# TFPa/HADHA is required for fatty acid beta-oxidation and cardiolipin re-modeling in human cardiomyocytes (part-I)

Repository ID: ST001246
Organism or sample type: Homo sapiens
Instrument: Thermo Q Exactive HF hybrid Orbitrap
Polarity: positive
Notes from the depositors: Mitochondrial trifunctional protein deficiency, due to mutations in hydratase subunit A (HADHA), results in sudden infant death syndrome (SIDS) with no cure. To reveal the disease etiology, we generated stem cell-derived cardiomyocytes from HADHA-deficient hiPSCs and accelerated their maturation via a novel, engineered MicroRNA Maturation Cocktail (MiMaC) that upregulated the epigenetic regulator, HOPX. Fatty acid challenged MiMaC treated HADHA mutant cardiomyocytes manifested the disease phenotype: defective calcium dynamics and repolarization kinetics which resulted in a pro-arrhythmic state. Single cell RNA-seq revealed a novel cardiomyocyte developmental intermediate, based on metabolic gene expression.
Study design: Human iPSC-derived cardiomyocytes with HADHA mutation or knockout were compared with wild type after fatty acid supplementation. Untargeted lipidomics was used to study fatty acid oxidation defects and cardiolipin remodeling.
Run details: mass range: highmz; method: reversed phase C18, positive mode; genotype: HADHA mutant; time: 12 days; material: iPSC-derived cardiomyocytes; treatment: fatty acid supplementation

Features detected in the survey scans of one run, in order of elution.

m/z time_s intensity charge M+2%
1595.5514 268 5.2e4 2 -
1574.5649 268 5.1e4 1 96
1630.5670 268 4.8e4 - -
1582.5621 268 4.7e4 - -
1951.8386 268 4.6e4 1 86
1229.2772 268 4.5e4 1 -
1591.5724 268 4.5e4 1 -
1617.5472 268 4.5e4 2 -
1569.5752 268 4.3e4 2 -
1686.5452 268 4.2e4 - -
1227.2660 268 4.1e4 - -
1972.8386 268 4.1e4 - -
1616.0497 268 1.1e5 - -
1655.0285 268 6.8e4 - -
1943.8432 268 4.6e4 1 -
1257.2968 268 4.3e4 - -
1947.8499 268 4.3e4 1 -
1239.7751 268 4.2e4 - -
1244.2955 268 4.1e4 2 -
1608.1025 269 5.8e5 1 74
1534.0829 269 4.2e5 - -
1582.0870 269 2.7e5 1 -
1689.0880 269 1.7e5 1 66
1686.0692 269 1.5e5 - -
1713.0992 269 1.4e5 1 38
1518.0529 269 1.4e5 1 -
1598.0498 269 1.3e5 - -
1711.0635 269 1.2e5 1 79
1644.0537 269 1.2e5 - -
1648.0631 269 1.1e5 1 -
1628.0816 269 9.8e4 - -
1671.0579 269 9.2e4 - -
1651.0690 269 9.1e4 1 -
1593.0784 269 9.0e4 - -
1673.0618 269 8.9e4 1 -
1595.0588 269 8.4e4 1 -
1658.0304 269 7.7e4 - -
1218.3174 269 7.6e4 2 -
1612.5553 269 7.0e4 1 59
1735.0649 269 6.8e4 1 -
1543.0753 269 6.6e4 - -
1579.5645 269 6.4e4 1 -
1657.0412 269 6.2e4 1 -
1703.0333 269 6.0e4 1 89
1222.2940 269 6.0e4 2 -
1267.7463 269 5.8e4 1 -
1653.0060 269 5.7e4 - -
1963.8499 269 5.6e4 - -
1571.5816 269 5.6e4 1 -
1632.0148 269 5.4e4 - -
1603.5622 269 5.4e4 1 93
1252.2800 269 5.3e4 - -
1610.5795 269 5.3e4 1 -
1655.5429 269 5.1e4 - -
1716.9963 269 5.0e4 - -
1640.5360 269 4.9e4 1 99
1233.2907 269 4.8e4 2 -
1264.7834 269 4.8e4 2 -
1938.8469 269 4.7e4 - -
1617.5674 269 4.7e4 2 -
1989.8183 269 4.6e4 - -
1232.7743 269 4.6e4 1 -
1977.8340 269 4.6e4 - -
1420.0740 269 4.5e4 1 -
1606.5428 269 4.5e4 1 -
1235.3002 269 4.5e4 2 -
1663.5330 269 4.5e4 1 -
1644.5424 269 4.4e4 1 -
1546.5769 269 4.3e4 1 -
1967.8447 269 4.3e4 1 -
1210.7918 269 4.3e4 1 -
1979.8287 269 4.3e4 1 -
1684.0385 269 4.2e4 - -
1490.0218 269 4.2e4 1 -
1443.0569 269 4.1e4 - -
1974.8444 269 4.0e4 1 -
1584.1018 269 6.6e5 1 -
1634.1201 269 3.6e5 1 70
1623.0618 269 1.3e5 - -
1605.0927 269 1.2e5 - -
1667.0953 269 1.0e5 1 -
1590.0274 269 9.0e4 - -
1585.5925 269 8.3e4 1 -
1682.0479 269 6.0e4 - -
1391.0226 269 5.6e4 1 -
1598.5839 269 5.3e4 - -
1634.5644 269 5.2e4 1 94
1648.5481 269 5.1e4 - -
1699.0633 269 5.1e4 1 -
1468.0417 269 5.1e4 1 -
1589.0202 269 4.9e4 - -
1258.7902 269 4.4e4 - -
1544.0717 269 1.2e5 1 83
1540.0144 269 6.6e4 1 -
1706.1661 269 6.3e4 1 -
1587.5686 269 5.8e4 1 -
1679.0276 269 5.6e4 - -
1240.2806 269 5.6e4 2 -
1600.5582 269 5.4e4 1 60
1558.5669 269 5.4e4 1 -
1539.6606 269 5.2e4 - -
1991.8229 269 5.0e4 1 -
1651.5476 269 5.0e4 1 -
1228.2745 269 4.8e4 - -
1620.5585 269 4.7e4 1 -
1998.8452 269 4.5e4 - -
1659.5357 269 4.4e4 1 100
1666.5343 269 4.2e4 1 97
1674.5432 269 4.1e4 1 94
1627.5531 269 4.0e4 1 -
1566.0407 269 1.2e5 1 -
1243.7965 269 6.3e4 1 -
1253.2851 269 4.7e4 - -
1211.2975 269 4.6e4 - -
1643.5436 269 4.5e4 - -
1241.2824 269 4.3e4 - -
1265.7836 269 5.6e4 - -
1986.8429 269 4.7e4 - -
1639.5567 269 4.5e4 - -
1650.0836 270 1.2e5 - -
1272.6212 270 5.4e4 - -
1597.0453 270 9.9e4 - -
1516.0276 270 7.6e4 1 -
1594.0710 270 6.6e4 - -
1702.0144 270 4.8e4 - -
1633.0288 270 4.4e4 - -
1547.0253 270 4.1e4 1 -
1514.1103 270 4.1e5 1 -
1577.0783 270 2.5e5 1 -
1604.1030 270 1.8e5 1 78
1599.0586 270 1.8e5 1 91
1527.0559 270 1.3e5 1 -
1549.0344 270 1.1e5 1 -
1494.0557 270 1.1e5 1 56
1653.0973 270 1.1e5 1 48
1618.0746 270 8.8e4 - -
1631.1209 270 8.8e4 1 37
1656.1396 270 8.5e4 1 43
1573.0405 270 8.5e4 - -
1557.1087 270 7.8e4 - -
1611.0310 270 6.2e4 - -
1504.0654 270 6.1e4 1 -
1589.0122 270 5.9e4 - -
1340.8983 270 4.8e4 2 -
1614.5445 270 4.2e4 - -
1625.0748 270 1.5e5 1 -
1852.2269 270 9.8e4 1 61
1675.0797 270 7.1e4 1 -
1525.0308 270 6.7e4 1 -
1802.2115 271 1.3e5 1 64
1651.0909 272 6.9e4 1 -
1826.2109 272 6.7e4 1 -
1665.0908 272 5.3e4 - -
1629.1156 273 7.5e4 1 -
1301.7719 273 5.6e4 1 48
1548.1061 273 1.3e5 1 -
1828.2269 273 1.3e5 1 48
1610.1134 273 1.0e5 1 -
1677.0899 273 5.7e4 1 51
1420.5481 273 5.6e4 2 -
1673.0847 273 5.0e4 - -
1666.0915 273 4.8e4 - -
1697.0881 273 4.6e4 1 -
1550.1179 273 4.5e5 1 44
1225.7167 273 3.6e5 1 28
1575.1103 273 1.4e5 1 -
1691.1156 273 1.2e5 1 75
1219.7012 273 9.0e4 1 32
1713.0998 273 8.4e4 1 95
1669.1148 273 7.8e4 1 -
1797.1062 273 4.7e4 1 68
1251.7556 275 5.6e5 1 33
1579.0937 275 4.7e5 1 73
1601.0758 275 2.2e5 1 108
1229.7731 275 1.9e5 1 40
1684.0893 275 1.0e5 1 62
1707.0754 275 5.9e4 1 -
1645.0793 275 5.2e4 - -
1568.1377 275 4.6e4 - -
1991.2838 275 4.6e4 - -
1557.1146 275 4.4e5 1 42
1572.0740 275 2.2e5 1 -
1549.0341 275 1.9e5 - -
1594.0561 275 1.2e5 1 87
1544.0923 275 1.1e5 - -
1978.2779 275 9.0e4 1 72
1570.0874 275 8.0e4 1 -
1616.0428 275 7.4e4 - -
1963.3176 275 4.4e4 - -
1527.0558 275 4.8e5 1 62
1534.0866 275 2.2e5 - -
1553.0745 275 1.9e5 1 -
1475.0911 276 6.2e5 1 -
1522.0784 276 5.2e5 1 -
1532.1074 276 5.1e5 - -
1449.0667 276 4.5e5 1 -
1494.0814 276 3.9e5 1 62
1614.1442 276 3.5e5 1 -
1827.3824 276 3.3e5 - -
1491.0927 276 3.3e5 1 64
1612.1258 276 3.3e5 - -
1520.0804 276 2.8e5 1 -
1827.8870 276 2.7e5 - -
1541.1236 276 2.4e5 - -
1639.1510 276 1.0e5 - -
1441.0715 276 3.3e5 - -
1806.3979 276 3.3e5 2 -
1441.6057 276 3.1e5 2 -
1808.8985 276 2.7e5 1 -
1792.8911 276 2.3e5 1 98
1459.5949 276 2.0e5 - -
1821.8821 276 2.0e5 - -
1813.3871 276 1.6e5 - -
1469.5920 276 1.3e5 2 -
1804.9007 277 2.5e5 1 -
1444.1198 277 6.7e5 - -
1498.1423 277 6.7e5 1 -
1406.8813 277 5.5e5 - -
1782.4081 277 5.0e5 2 -
1407.4073 277 4.7e5 - -
1425.1207 277 3.6e5 2 -
1433.3126 277 3.2e5 1 -
1788.9012 277 3.0e5 - -
1446.5850 277 2.9e5 1 33
1796.9031 277 2.8e5 1 82
1790.3902 277 2.7e5 - -
1809.3931 277 2.5e5 1 -
1776.3961 277 2.3e5 2 -
1824.8853 277 2.1e5 - -
1812.8868 277 2.0e5 - -
1779.4098 278 6.7e5 2 -
1433.6013 278 6.5e5 1 -
1793.3909 278 3.8e5 1 94
1798.3909 278 2.3e5 1 38
1897.5109 278 1.1e5 - -
1803.3875 278 9.7e4 - -
1781.9127 279 4.9e5 1 106
1807.3978 279 2.2e5 - -
1810.8877 279 2.0e5 - -
1789.8907 279 1.8e5 - -
1384.0403 279 5.7e5 1 -
1424.1498 279 4.1e5 - -
1443.6192 279 3.7e5 1 47
1460.5919 279 2.1e5 - -
1811.3883 279 1.6e5 - -
1493.1374 280 5.2e5 1 -
1455.6147 280 4.6e5 1 53
1615.1449 280 2.8e5 - -
1454.6095 280 2.7e5 - -
1452.1064 280 2.7e5 - -
1506.1138 280 6.0e5 - -
1531.1105 280 4.8e5 1 -
1526.1071 280 2.4e5 1 -
1636.1102 280 1.6e5 - -
1520.6034 280 1.3e5 - -
1521.1016 281 6.1e5 1 52
1482.6013 281 1.2e5 - -
1612.1241 281 5.9e5 1 87
1561.1022 281 3.4e5 - -
1584.0956 281 2.3e5 1 -
1550.1088 281 1.5e5 - -
1388.0039 281 1.4e5 - -
1559.5832 281 1.3e5 2 -
1486.5815 281 1.3e5 - -
1580.0920 281 1.1e5 - -
1538.5638 281 9.5e4 - -
1548.5800 281 9.0e4 - -
1562.5716 281 6.8e4 1 -
1600.5813 281 6.0e4 - -
1459.5635 282 2.9e5 - -
1571.1090 282 2.2e5 1 -
1557.1186 282 2.1e5 1 -
1498.5781 282 2.1e5 - -
1504.0613 282 2.0e5 - -
1510.5764 282 1.8e5 1 -
1667.0959 282 1.3e5 - -
1462.5556 282 1.2e5 - -
1902.8494 282 1.2e5 - -
1550.5687 282 1.2e5 - -
1210.8082 282 9.2e4 - -
1583.1356 282 9.2e4 - -
1913.8484 282 8.6e4 - -
1518.0618 282 6.9e5 1 -
1520.0950 282 6.7e5 - -
1643.1065 282 6.7e5 1 46
1546.1135 282 5.9e5 1 -
1615.0525 282 5.2e5 1 -
1451.0904 282 4.0e5 - -
1641.0824 282 3.9e5 1 -
1273.7974 282 3.3e5 1 -
1434.5535 282 3.3e5 1 -
1669.1269 282 3.1e5 1 -
1448.5674 282 2.8e5 2 -
1473.5708 282 2.5e5 2 -
1462.2929 282 2.4e5 1 -
1492.0233 282 2.4e5 - -
1233.7799 282 2.4e5 1 -
1494.0482 282 2.3e5 - -
1529.0632 282 2.2e5 1 -
1423.0586 282 2.2e5 - -
1663.0717 282 2.0e5 1 -
1422.0805 282 1.7e5 - -
1552.0508 282 1.7e5 1 -
1535.5796 282 1.7e5 - -
1500.5618 282 1.6e5 - -
1554.0868 282 1.6e5 - -
1514.5486 282 1.5e5 - -
1694.1224 282 1.4e5 1 -
1444.0882 282 1.2e5 - -
1598.1306 282 1.1e5 - -
1851.8395 282 1.1e5 - -
1939.3440 282 9.8e4 - -
1424.0639 283 6.3e5 1 26
1476.1014 283 4.6e5 1 -
1587.0392 283 3.7e5 1 -
1412.3301 283 2.9e5 1 -
1367.0594 283 2.5e5 1 -
1637.0590 283 2.5e5 1 -
1626.0688 283 1.5e5 - -
1525.5665 283 1.2e5 - -
1566.0422 283 5.1e5 1 -
1396.8076 283 1.4e5 - -
1586.0419 283 1.4e5 - -
1450.0859 284 4.5e5 - -
1428.0413 284 3.8e5 1 34
1801.1358 284 2.6e5 - -
1577.0574 284 1.8e5 1 -
1295.7793 284 1.4e5 1 -
1535.1457 284 1.2e5 1 -
1432.1579 284 1.1e5 - -
1584.1511 284 1.0e5 1 -
1718.0537 284 3.7e5 1 50
1671.0598 284 3.4e5 - -
1823.1184 284 2.4e5 1 -
1226.8075 284 1.9e5 1 29
1770.0788 284 1.5e5 - -
1635.0760 284 1.4e5 - -
1822.1142 284 1.2e5 - -
1581.0277 284 1.1e5 1 -
1561.1684 284 9.3e4 - -
1584.0506 284 8.6e4 1 -
1633.0618 284 8.6e4 1 -
1794.0819 284 8.4e4 - -
1623.0684 285 5.6e5 1 -
1648.0783 285 4.7e5 - -
1559.0489 285 3.5e5 1 57
1439.8220 285 2.7e5 1 41
1597.0477 285 2.2e5 1 -
1647.0631 285 2.0e5 - -
1572.0364 285 1.8e5 - -
1691.1193 285 1.7e5 - -
1717.0476 285 1.5e5 - -
1417.8412 285 1.2e5 1 -
1740.0395 285 1.1e5 - -
1661.0859 285 9.4e4 - -
1715.5475 285 4.7e4 - -
1525.0309 285 1.2e5 - -
1281.7816 285 9.8e4 1 -
1551.0450 285 9.4e4 - -
1527.0373 285 8.9e4 - -
1206.7509 285 8.6e4 - -
1684.0765 285 7.8e4 1 -
1579.0647 285 7.6e4 1 -
1558.0358 285 6.1e4 - -
1645.5572 285 4.1e4 - -
1722.0879 286 2.4e5 - -
1259.7992 286 1.2e5 1 -
1720.5671 286 4.3e4 - -
1461.1421 286 6.7e5 1 -
1510.1352 286 4.9e5 - -
1522.1216 286 4.3e5 1 106
1745.0798 286 3.0e5 - -
1768.0622 286 2.0e5 1 -
1478.1099 286 9.2e4 - -
1664.1498 286 8.9e4 1 -
1658.0613 286 8.0e4 - -
1224.7873 286 4.7e4 - -
1568.0787 287 4.0e5 - -
1454.0580 287 3.6e5 - -
1818.0806 287 1.8e5 1 -
1420.0371 287 1.5e5 1 -
1460.1041 287 1.0e5 - -
1679.1060 287 9.5e4 - -
1719.1402 287 2.9e5 1 57
1502.1137 287 2.5e5 1 -
1242.7982 287 8.2e4 - -
1465.2680 288 3.8e5 - -
1465.3150 288 2.9e5 - -
1457.0591 288 2.9e5 1 37
1544.1436 288 2.6e5 - -
1745.1660 288 2.3e5 - -
1741.1339 288 2.1e5 1 46
1666.1765 288 1.5e5 1 -
1559.1390 288 1.5e5 - -
1504.0827 288 1.2e5 - -
1557.1075 288 1.0e5 - -
1583.1257 288 9.9e4 - -
1528.1258 288 6.4e4 - -
1625.0753 289 4.3e5 - -
1603.0696 289 1.5e5 - -
